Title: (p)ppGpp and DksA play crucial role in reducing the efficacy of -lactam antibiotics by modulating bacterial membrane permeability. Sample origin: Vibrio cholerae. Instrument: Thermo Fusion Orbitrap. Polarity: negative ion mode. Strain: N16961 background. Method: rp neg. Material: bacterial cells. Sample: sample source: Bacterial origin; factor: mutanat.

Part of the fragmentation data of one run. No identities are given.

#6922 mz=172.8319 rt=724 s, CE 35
strong (>30%): 172.8304
medium (5-30%): 99.1154 128.8776 142.0917

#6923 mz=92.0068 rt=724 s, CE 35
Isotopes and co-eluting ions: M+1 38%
strong (>30%): 51.3967 51.8913 52.8924 60.7575 69.4098 74.6975 75.8502 85.4067 85.7927

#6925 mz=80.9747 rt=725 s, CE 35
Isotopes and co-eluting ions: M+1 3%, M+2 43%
strong (>30%): 50.2891 52.1236 53.4278 75.9032 79.3769

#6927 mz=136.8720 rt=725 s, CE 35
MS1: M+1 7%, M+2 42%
strong (>30%): 50.7732 53.1652 64.8398 68.4624 74.7240 81.5845 88.5611 88.6829 91.8036 93.0341 96.7037 99.3878

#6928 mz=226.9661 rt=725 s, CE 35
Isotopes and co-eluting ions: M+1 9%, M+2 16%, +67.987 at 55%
strong (>30%): 92.9954 102.9883 130.9832 142.9922 158.9781
medium (5-30%): 71.9347 81.8878 86.9934 114.9883 141.9003 160.9444 162.9983 169.0849 175.1074

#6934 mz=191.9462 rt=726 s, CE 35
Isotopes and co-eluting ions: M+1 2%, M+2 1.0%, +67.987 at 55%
strong (>30%): 61.9881
medium (5-30%): 163.9508
weak (<5%): 59.0583 67.9326 79.8740 145.0410 154.8504

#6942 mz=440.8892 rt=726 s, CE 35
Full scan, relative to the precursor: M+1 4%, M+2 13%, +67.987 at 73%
strong (>30%): 146.9608 174.9558 304.9138
medium (5-30%): 61.9880
weak (<5%): 99.1032 110.1285 191.9463 311.1695

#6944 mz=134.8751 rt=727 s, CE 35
strong (>30%): 56.0618 78.0209 89.0241 126.1446

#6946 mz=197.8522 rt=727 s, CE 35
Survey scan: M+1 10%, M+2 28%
strong (>30%): 61.9881
weak (<5%): 103.1207 149.9762 149.9828 149.9900 150.0044

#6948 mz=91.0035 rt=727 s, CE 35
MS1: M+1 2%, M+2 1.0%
strong (>30%): 57.2420 86.2733

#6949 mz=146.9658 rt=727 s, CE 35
strong (>30%): 61.9881

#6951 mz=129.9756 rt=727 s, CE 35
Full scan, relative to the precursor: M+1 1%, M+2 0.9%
strong (>30%): 61.9881
weak (<5%): 100.9331
